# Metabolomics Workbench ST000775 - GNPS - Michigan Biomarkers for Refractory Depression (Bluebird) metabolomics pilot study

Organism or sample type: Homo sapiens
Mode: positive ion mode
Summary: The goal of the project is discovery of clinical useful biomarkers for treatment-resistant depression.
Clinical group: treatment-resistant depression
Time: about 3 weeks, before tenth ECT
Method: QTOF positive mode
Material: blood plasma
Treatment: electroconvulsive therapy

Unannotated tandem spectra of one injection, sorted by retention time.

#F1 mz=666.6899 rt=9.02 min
strong (>30%): 666.684
medium (5-30%): 369.347 648.656 59.062 630.643
weak (<5%): 631.545 607.003 311.289 279.280 631.576 264.267 551.487 298.304 268.297

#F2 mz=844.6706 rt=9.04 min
strong (>30%): 844.671 195.036
medium (5-30%): 786.596 184.071
weak (<5%): 116.968 632.631

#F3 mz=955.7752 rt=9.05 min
strong (>30%): 955.785
medium (5-30%): 761.593 578.528
weak (<5%): 920.710 195.037 938.744 920.735 445.361 895.651 760.582 577.527 575.507 638.482 895.484

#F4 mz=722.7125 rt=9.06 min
strong (>30%): 722.710
medium (5-30%): 59.063
weak (<5%): 646.651 705.496 369.347 635.642 278.284 607.566 425.365 704.684 635.674 617.629 705.562 397.268

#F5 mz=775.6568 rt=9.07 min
strong (>30%): 775.647 715.456
medium (5-30%): 658.642 445.208 59.064 676.659
weak (<5%): 184.072 463.212 262.251 640.646 758.732

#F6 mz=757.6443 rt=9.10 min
strong (>30%): 757.641
medium (5-30%): 675.638 699.483 184.074
weak (<5%): 59.063 613.903 672.629 699.580 195.037 675.674 484.361 613.877

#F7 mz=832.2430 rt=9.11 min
strong (>30%): 832.239
medium (5-30%): 355.070 281.051
weak (<5%): 429.087 221.086 503.108 341.020 415.037 577.119 184.075 649.511 295.099 266.999 772.616

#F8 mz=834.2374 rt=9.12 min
strong (>30%): 834.242
medium (5-30%): 355.071 356.071 357.066
weak (<5%): 817.693 184.072 561.447 281.048 505.102 775.517 221.085 282.054 283.050 431.087

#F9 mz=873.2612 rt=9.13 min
strong (>30%): 873.268
medium (5-30%): 195.036 59.063
weak (<5%): 184.074 755.734 815.696 575.498 855.702 856.717 185.085 814.630 815.654 813.470 755.701

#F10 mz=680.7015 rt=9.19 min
strong (>30%): 663.449
medium (5-30%): 680.696 607.390 551.329 495.269 369.348 439.203 662.653

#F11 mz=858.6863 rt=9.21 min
strong (>30%): 195.037 184.072
medium (5-30%): 763.510 793.543 775.551 116.968 841.701 798.478 549.504 759.587 547.459 603.521 775.512 841.736

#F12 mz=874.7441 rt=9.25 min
strong (>30%): 680.620 217.018
medium (5-30%): 874.750

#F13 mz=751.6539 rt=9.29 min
strong (>30%): 751.653
medium (5-30%): 59.062
weak (<5%): 568.514 463.340 452.339 195.030 59.072 88.081

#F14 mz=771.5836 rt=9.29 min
strong (>30%): 771.585
medium (5-30%): 640.625 352.216 753.560 711.563 711.591 431.286
weak (<5%): 706.484 360.348 114.092 431.307 711.536 352.244 184.083

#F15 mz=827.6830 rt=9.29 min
strong (>30%): 827.683
medium (5-30%): 184.074 769.597
weak (<5%): 681.600 526.434 750.638 767.570 59.064 580.525 554.453 681.626 730.562 168.984 767.613

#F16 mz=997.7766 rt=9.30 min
strong (>30%): 997.783 429.373
medium (5-30%): 445.366 430.381 488.442 937.582
weak (<5%): 937.610 504.426 339.185 503.425

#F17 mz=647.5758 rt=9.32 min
strong (>30%): 647.572
medium (5-30%): 369.356 279.234
weak (<5%): 641.629 359.299 441.298 371.298 591.395 477.452 479.404 193.196 261.221 277.222 535.460

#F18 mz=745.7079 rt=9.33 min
strong (>30%): 745.704
medium (5-30%): 88.078

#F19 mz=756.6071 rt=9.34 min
strong (>30%): 756.609 696.582
medium (5-30%): 337.241
weak (<5%): 355.255 397.295 416.315

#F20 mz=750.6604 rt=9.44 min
strong (>30%): 750.655
medium (5-30%): 453.396 561.490 491.406 479.406 547.476 477.397 505.427 451.381 533.454
weak (<5%): 507.434 465.393 519.440 732.716

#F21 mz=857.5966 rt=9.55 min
strong (>30%): 195.036 59.063
medium (5-30%): 762.513 774.548 792.559 797.469 840.665 762.482 822.582 822.620 792.599 116.967 60.065 797.435

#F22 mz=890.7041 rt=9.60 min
strong (>30%): 591.497 617.513 577.519 873.747
medium (5-30%): 603.534 593.507 571.470 575.500 597.485 595.472 545.457

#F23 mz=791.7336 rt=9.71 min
strong (>30%): 494.429 574.492 576.506 493.425 546.460 518.429 520.443 496.444 492.412 602.521 774.668 548.476
medium (5-30%): 495.440 517.424

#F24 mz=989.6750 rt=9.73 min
strong (>30%): 795.643
medium (5-30%): 954.637
weak (<5%): 217.016 908.546

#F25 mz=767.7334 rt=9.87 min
strong (>30%): 494.430 468.414 522.462 550.493 578.524 467.411 493.427 521.458 496.445 549.488
medium (5-30%): 577.518 495.441 524.477 523.475

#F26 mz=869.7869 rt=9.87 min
strong (>30%): 574.491 852.716 572.476 598.491 573.489 571.473 597.488
medium (5-30%): 600.507 834.707 599.503 596.475 570.460 576.507 261.223

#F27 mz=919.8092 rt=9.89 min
strong (>30%): 574.492 902.731 600.508 622.492 573.488 598.492 599.503 648.506 621.484 597.487 624.505
medium (5-30%): 623.501 647.502 337.274

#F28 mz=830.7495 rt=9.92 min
strong (>30%): 573.487 535.471 533.455 559.470 813.692 571.472 575.498 601.515
medium (5-30%): 585.485 531.442 545.457 547.469 561.488 557.456

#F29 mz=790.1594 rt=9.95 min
strong (>30%): 490.505
medium (5-30%): 252.266 493.419 519.448 492.522 772.745 772.774 184.075 605.566 490.482 493.515 573.475 554.376
weak (<5%): 313.288

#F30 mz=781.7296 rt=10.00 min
strong (>30%): 522.460 482.427 536.474 508.447 564.505 510.458 481.424 521.457 535.472 550.490 578.524 509.453 496.442
medium (5-30%): 507.440
